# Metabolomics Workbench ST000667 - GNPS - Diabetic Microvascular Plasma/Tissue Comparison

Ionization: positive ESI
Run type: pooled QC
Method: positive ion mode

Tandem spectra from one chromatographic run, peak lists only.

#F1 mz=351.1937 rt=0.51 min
(59.0677,1), (80.9566,2), (112.9006,2), (136.9407,2), (252.9211,10), (318.1544,3), (351.1909,100)

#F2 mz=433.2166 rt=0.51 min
(105.0710,4), (119.0858,47), (120.0887,25), (135.0809,16), (136.0844,13), (281.1309,4), (282.1443,7), (388.1823,6), (416.2130,100), (433.2128,15)

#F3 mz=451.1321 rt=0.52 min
(112.8922,5), (176.8813,5), (195.0262,2), (330.9568,2), (331.1378,9), (352.8977,16), (451.1315,100)

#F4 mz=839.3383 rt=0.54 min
(425.1348,57), (453.1664,100), (839.3385,14)

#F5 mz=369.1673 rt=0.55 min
(79.0531,3), (91.0534,4), (105.0700,63), (112.8956,12), (119.0467,3), (270.9478,6), (325.1600,3), (327.0740,8), (369.1697,100)

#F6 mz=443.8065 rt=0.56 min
(59.0527,9), (133.0898,6), (176.1298,17), (282.0908,20), (355.1104,6), (385.1728,6), (399.1697,100), (399.1972,19), (426.3210,63)

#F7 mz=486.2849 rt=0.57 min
(83.0893,1), (100.1131,14), (219.1713,1), (486.2866,100)

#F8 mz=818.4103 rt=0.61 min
(119.0859,11), (281.1380,6), (387.1801,23), (404.2067,13), (415.2114,100), (432.2379,46), (818.4073,17)

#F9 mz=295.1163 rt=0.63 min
(116.9689,14), (123.0840,8), (127.0410,4), (133.0650,100), (136.9376,4), (151.0751,10), (195.0350,25), (237.0826,24), (277.2170,18), (295.1169,25)

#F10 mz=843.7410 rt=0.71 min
(415.2159,22), (416.2237,12), (427.1422,7), (428.2389,22), (428.2980,7), (429.2170,31), (429.2531,9), (429.2978,50), (437.1936,8), (453.1660,100), (454.1663,24), (455.1695,52), (455.1956,11), (456.1672,59), (457.1488,6), (457.1772,27), (826.3886,6), (826.4447,12)

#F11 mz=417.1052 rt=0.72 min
(119.0860,100), (120.0891,67), (121.0925,13), (135.0809,9), (136.0843,7)

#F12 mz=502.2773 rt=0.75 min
(59.0603,1), (59.0651,1), (88.0769,22), (119.0840,10), (133.0637,1), (135.0795,4), (217.1166,2), (245.1713,1), (281.1404,2), (415.2083,21), (467.2376,1), (484.2895,1), (485.2427,3), (485.2702,2), (502.2800,100)

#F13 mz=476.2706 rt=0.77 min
(59.0618,36), (59.0728,21), (59.0853,5), (60.0649,5), (60.0731,11), (119.0871,36), (129.0601,12), (135.0795,20), (415.2042,35), (441.2182,7), (459.2272,100)

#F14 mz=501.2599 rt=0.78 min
(59.0655,17), (119.0860,8), (371.2288,2), (501.2672,100)

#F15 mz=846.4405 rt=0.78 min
(119.0862,11), (281.1389,7), (415.2112,100), (432.2384,27), (846.4412,10)

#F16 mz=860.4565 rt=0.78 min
(119.0863,9), (133.1018,4), (281.1374,5), (415.2115,36), (429.2265,100), (432.2361,9), (445.2397,6), (446.2519,60), (473.2693,4), (474.2697,7), (860.4575,22)

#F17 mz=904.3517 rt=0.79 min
(339.1813,5), (453.1692,75), (454.1606,14), (489.1223,9), (489.1365,34), (490.1382,33), (868.3730,41), (868.4141,6), (904.3402,100)

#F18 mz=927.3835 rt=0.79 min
(453.1575,25), (513.1249,9), (513.1780,100), (867.3140,4), (867.3688,61), (927.3791,58)

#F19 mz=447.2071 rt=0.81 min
(119.0852,10), (120.0893,4), (133.0990,6), (134.1046,3), (135.0818,3), (149.0951,3), (165.0288,10), (195.0348,14), (241.0588,5), (253.0860,6), (281.1346,4), (297.1256,10), (353.1917,21), (391.0980,4), (391.1497,6), (429.2314,4), (430.2274,26), (447.2058,100)

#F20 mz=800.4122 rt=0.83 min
(119.0850,11), (281.1365,6), (313.1176,15), (369.1803,54), (386.2090,26), (415.2100,100), (432.2361,26), (800.4152,18)

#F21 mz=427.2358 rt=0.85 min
(59.0631,31), (232.9903,2), (409.2010,4), (410.2266,2), (427.2386,100)

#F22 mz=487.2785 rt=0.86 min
(59.0623,20), (119.0869,3), (357.1619,1), (389.1654,1), (427.0141,2), (434.2556,7), (478.3251,14), (485.7026,1), (487.2770,100)

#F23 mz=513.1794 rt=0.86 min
(155.0010,2), (185.0139,4), (217.0450,2), (229.0543,3), (233.0455,4), (245.0395,5), (247.0605,2), (271.0642,2), (275.0557,3), (289.0762,4), (307.0913,3), (319.0818,10), (337.0997,2), (379.1058,16), (453.1544,43), (455.1662,2), (471.1698,8), (513.1749,100)

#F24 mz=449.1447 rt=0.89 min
(83.0514,4), (260.9920,15), (337.0237,43), (393.0854,89), (449.1463,100)

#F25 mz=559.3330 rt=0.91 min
(59.0627,9), (89.0594,1), (119.0845,1), (133.0859,1), (365.1355,22), (415.2521,1), (481.1640,1), (499.2042,3), (501.2905,1), (503.1489,3), (541.3925,1), (542.3974,4), (559.3374,100)

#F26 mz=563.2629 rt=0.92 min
(59.0635,16), (116.9699,5), (134.9770,1), (195.0354,27), (354.9674,1), (421.1713,2), (459.1694,4), (459.1870,3), (503.1279,1), (503.1579,1), (527.0998,7), (563.2659,100)

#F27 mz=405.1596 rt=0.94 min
(105.0729,9), (133.0641,7), (159.1139,6), (175.0149,13), (268.1266,5), (293.0342,18), (331.1301,5), (337.1793,8), (349.0967,100), (387.7966,6), (388.1921,33), (405.1612,84)

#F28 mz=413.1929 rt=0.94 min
(59.0648,6), (115.0755,6), (133.0648,68), (146.8738,24), (232.9828,74), (250.9998,68), (263.1330,14), (269.0024,7), (279.1278,55), (293.0055,100), (311.0112,62), (353.0280,41), (353.0417,17), (413.1984,79)

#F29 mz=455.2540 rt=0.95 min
(59.0632,44), (318.0915,2), (395.1545,3), (455.2543,100)

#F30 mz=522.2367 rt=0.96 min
(260.9924,6), (337.0235,12), (393.0853,43), (449.1484,100), (505.2151,9), (522.2407,11)

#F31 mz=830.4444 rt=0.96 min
(119.0848,11), (281.1376,5), (343.1251,11), (397.2017,4), (399.1938,50), (414.2291,4), (415.2111,100), (416.2159,15), (416.2360,11), (417.2266,11), (432.2370,40), (441.9830,6), (446.3372,5), (617.9992,9), (636.0140,5), (812.0011,5)

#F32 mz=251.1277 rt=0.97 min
(105.0727,12), (133.0665,100), (149.0229,14), (251.1287,21)

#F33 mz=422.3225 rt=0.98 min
(85.0306,5), (175.0153,11), (293.0329,19), (349.0968,79), (405.1564,100), (422.3250,69)

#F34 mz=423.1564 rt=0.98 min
(85.0276,1), (175.0125,1), (195.0353,1), (293.0320,2), (294.0243,1), (294.0407,1), (349.1019,3), (350.0990,14), (406.1662,17), (423.1540,100)

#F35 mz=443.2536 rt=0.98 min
(59.0635,55), (119.0858,5), (133.0667,2), (170.1235,3), (172.9423,3), (338.9961,5), (357.0107,5), (443.2526,100)

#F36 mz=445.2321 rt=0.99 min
(59.0631,52), (119.0857,20), (119.0920,5), (120.0884,8), (134.0686,10), (195.0366,3), (344.1423,14), (428.2041,14), (428.2196,41), (445.2371,100)

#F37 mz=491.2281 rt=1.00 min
(59.0635,31), (195.0396,2), (456.2440,2), (474.2093,2), (491.2291,100)

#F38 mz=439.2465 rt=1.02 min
(111.0455,5), (117.0717,7), (119.0858,100), (133.0652,20), (214.9540,11), (235.1687,6), (256.8773,7), (256.9544,7), (258.9443,12), (261.1125,45), (263.1294,6), (277.1072,9), (281.2458,6), (299.2506,5), (305.1712,6), (334.9520,5), (342.2703,11), (439.2451,38)

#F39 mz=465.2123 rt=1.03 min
(59.0626,82), (119.0880,6), (133.0673,17), (187.1082,20), (195.0350,8), (385.2967,100), (397.2057,23), (404.9521,12), (405.0699,6), (405.1607,81), (405.1761,22), (405.2148,18), (447.2290,6)

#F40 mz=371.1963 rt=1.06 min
(59.0624,100), (116.9707,5), (157.1006,5), (175.0141,8), (185.1304,8), (195.0370,8), (203.1426,5), (232.9824,6), (268.2654,30), (315.1359,11), (371.1964,46)

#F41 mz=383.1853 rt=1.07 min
(111.1156,16), (130.9391,34), (133.0651,80), (157.0998,23), (159.1195,24), (169.0984,15), (231.0997,40), (233.1182,50), (249.0994,18), (249.1128,46), (260.9218,18), (301.1552,19), (322.9813,20), (325.2878,27), (348.2944,14), (365.3202,14), (366.2919,100), (383.1833,47)

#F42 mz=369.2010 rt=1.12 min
(59.0660,30), (119.0836,46), (133.0641,65), (159.0837,26), (173.1294,46), (193.0650,49), (194.0743,49), (215.1343,65), (219.1346,52), (234.0682,43), (275.2781,77), (277.0860,39), (278.0883,100), (313.1204,41), (334.2834,34), (351.3058,35), (352.1515,44), (352.1806,70)

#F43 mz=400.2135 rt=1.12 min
(105.0694,4), (119.0854,24), (120.0880,7), (133.0649,100), (151.0712,4), (157.0992,14), (159.1156,45), (169.0992,9), (187.1105,70), (231.1006,11), (233.1164,73), (249.1116,10), (300.1602,5), (337.1756,20), (383.1798,20), (400.2121,41)

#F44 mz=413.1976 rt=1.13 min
(59.0637,13), (129.0551,7), (133.0613,28), (146.8777,11), (148.8884,18), (190.9003,15), (232.9818,93), (250.9922,36), (279.1175,31), (293.0033,100), (311.0098,45), (353.0128,8), (353.0284,14), (353.0748,21), (357.1615,8), (372.1737,6), (413.1919,6), (413.2031,18)

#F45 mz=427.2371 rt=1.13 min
(59.0628,52), (119.0852,8), (306.9442,3), (364.9558,3), (427.2318,100)

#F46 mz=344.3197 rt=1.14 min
(152.0609,5), (157.1005,9), (215.0236,7), (233.0290,5), (251.0471,7), (255.2308,35), (326.2516,6), (327.0134,6), (327.0778,100), (344.3153,21)

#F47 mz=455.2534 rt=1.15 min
(59.0626,100), (455.2541,57)

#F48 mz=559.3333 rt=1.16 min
(59.0626,14), (135.0777,1), (195.0372,1), (232.9956,3), (274.2755,1), (331.1276,1), (411.1788,2), (419.1791,11), (454.9343,2), (457.1721,2), (475.2002,2), (479.1803,3), (498.9089,3), (499.1501,7), (500.2145,3), (501.1922,3), (503.1515,1), (559.3387,100)

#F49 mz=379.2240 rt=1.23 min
(149.0244,20), (157.1010,21), (159.1146,23), (187.1134,48), (196.9469,18), (214.9554,100), (232.9653,22), (256.9610,34), (256.9821,26), (258.9138,15), (258.9395,15), (258.9605,23), (274.9068,16), (274.9731,18), (275.0074,23), (276.9605,16), (319.1570,29), (379.2250,50)

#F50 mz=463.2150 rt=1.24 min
(59.0644,23), (133.0679,10), (147.0668,6), (175.0167,18), (251.1149,4), (283.2773,15), (298.9500,4), (363.0066,9), (370.7323,9), (403.2070,16), (430.1022,42), (446.1124,19), (454.3490,5), (463.2129,100)

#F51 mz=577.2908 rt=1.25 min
(59.0626,13), (195.0337,5), (195.0478,2), (374.9276,1), (374.9461,1), (407.2504,2), (419.1853,16), (435.1762,1), (456.1678,3), (456.9279,6), (526.0039,6), (577.2938,100)

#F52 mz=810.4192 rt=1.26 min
(263.1263,4), (397.2009,100), (616.1772,29), (793.5403,5), (810.4180,4)

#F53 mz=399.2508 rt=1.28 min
(101.0925,7), (119.0842,6), (120.0880,8), (121.0956,7), (133.0671,8), (135.0819,10), (173.0928,6), (174.9364,6), (199.0724,20), (207.1005,11), (256.9679,20), (265.1256,6), (265.1370,14), (299.1621,52), (338.9635,18), (338.9813,10), (356.9870,6), (399.2471,100)

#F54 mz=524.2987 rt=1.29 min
(265.2488,4), (339.2895,100), (419.2483,5), (481.2317,10), (506.2891,4)

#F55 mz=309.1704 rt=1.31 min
(105.0710,13), (131.0875,5), (133.0654,100), (141.0909,7), (151.0933,4), (159.1206,13), (172.0883,5), (187.1166,15), (201.0922,10), (231.1001,70), (231.1217,5), (249.1117,49), (291.1550,5), (309.1712,11)

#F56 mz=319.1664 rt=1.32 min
(125.1091,3), (214.9603,2), (232.9644,5), (258.9944,5), (319.1660,100)

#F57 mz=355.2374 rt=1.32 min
(59.0629,100), (73.0493,7), (148.8936,7), (199.0726,7)

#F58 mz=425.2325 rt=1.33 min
(85.0312,8), (99.0464,5), (119.0927,7), (133.0630,100), (135.0794,17), (141.0893,17), (151.0784,7), (177.1299,19), (187.1112,7), (214.9944,4), (244.9180,12), (249.1136,11), (260.9571,4), (291.1588,52), (291.1876,23), (364.9693,26), (425.2354,33)

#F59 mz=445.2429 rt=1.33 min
(59.0618,30), (89.0591,2), (172.9402,4), (220.9839,3), (254.9417,4), (280.9428,1), (387.0895,1), (428.3038,12), (428.3242,3), (445.2422,100)

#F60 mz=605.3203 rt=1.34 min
(59.0627,15), (217.0130,5), (411.0470,5), (411.1056,3), (456.3514,1), (465.2156,3), (605.3219,100)

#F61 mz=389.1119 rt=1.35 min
(116.9688,28), (134.9798,5), (195.0372,100), (207.0334,14), (223.0647,16), (225.0415,7), (281.0486,10), (297.0788,4), (371.0545,17)

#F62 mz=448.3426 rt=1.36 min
(223.0512,9), (279.1151,5), (319.0497,5), (335.1765,5), (375.1119,18), (431.1743,100), (448.3406,16)

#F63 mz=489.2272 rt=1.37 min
(59.0632,68), (119.0872,6), (400.9843,5), (471.2623,5), (472.2708,14), (489.2246,100)

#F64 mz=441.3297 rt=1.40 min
(59.0638,35), (89.0609,42), (119.0820,17), (133.0890,33), (177.1199,3), (188.8984,9), (214.9600,5), (221.1388,10), (234.9980,10), (257.0059,11), (320.9624,16), (340.2120,71), (348.7212,29), (380.9513,9), (381.0284,17), (441.3311,100)

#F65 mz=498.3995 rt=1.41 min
(89.0613,6), (133.0858,10), (177.1121,8), (184.0744,13), (185.0778,9), (186.0754,6), (239.1474,2), (283.1794,4), (327.2011,41), (332.9257,2), (480.3433,4), (481.3748,35), (498.4000,100)

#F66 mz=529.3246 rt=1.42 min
(59.0644,19), (339.2888,7), (340.2917,2), (387.2855,6), (388.2951,51), (469.1598,5), (469.1801,5), (511.1766,4), (529.3232,100)

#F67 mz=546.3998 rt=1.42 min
(89.0616,2), (133.0856,5), (165.0913,2), (177.1121,4), (184.0735,14), (247.2054,5), (291.2310,9), (335.2595,4), (403.2305,11), (407.1909,2), (459.2469,4), (485.1972,3), (529.2575,7), (529.3724,37), (546.3992,100)

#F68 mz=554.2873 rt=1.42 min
(184.0735,6), (413.2672,100), (496.3354,8), (554.2873,57)

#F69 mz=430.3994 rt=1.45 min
(59.0646,45), (115.0848,3), (119.0846,13), (267.1715,7), (269.1496,7), (269.1691,7), (285.1723,3), (384.3278,4), (392.3135,21), (395.3104,6), (413.2191,29), (413.3074,6), (430.3978,100)

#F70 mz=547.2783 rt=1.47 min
(59.0626,17), (116.9669,3), (119.0846,3), (133.0852,2), (184.0711,5), (195.0400,5), (342.9289,2), (383.1407,6), (401.1558,4), (425.1594,2), (427.0179,3), (427.1440,5), (489.1846,2), (529.3585,8), (530.2613,3), (530.3790,9), (530.3947,2), (547.2827,100)

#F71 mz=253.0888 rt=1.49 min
(59.0632,43), (116.9682,66), (134.9797,5), (195.0360,100), (253.0883,12)

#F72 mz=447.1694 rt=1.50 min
(59.0620,4), (98.9745,7), (116.9659,10), (147.1186,8), (177.0363,6), (195.0348,43), (223.0502,3), (253.0872,28), (259.0139,4), (267.1613,75), (285.1747,44), (327.1819,34), (345.1906,11), (371.0503,7), (387.2092,13), (389.0606,6), (391.1060,13), (447.1650,100)

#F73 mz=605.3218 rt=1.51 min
(59.0623,9), (195.0363,2), (217.0182,19), (253.0858,1), (411.0419,17), (411.0767,3), (411.0939,1), (425.1402,2), (443.1556,1), (543.2132,1), (605.3232,100)

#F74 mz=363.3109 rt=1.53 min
(59.0631,23), (116.9774,22), (121.1001,15), (156.9639,8), (195.0418,9), (195.1197,38), (198.9669,19), (198.9845,86), (242.9564,100), (242.9795,41), (242.9938,21), (263.1032,11), (345.2401,50)
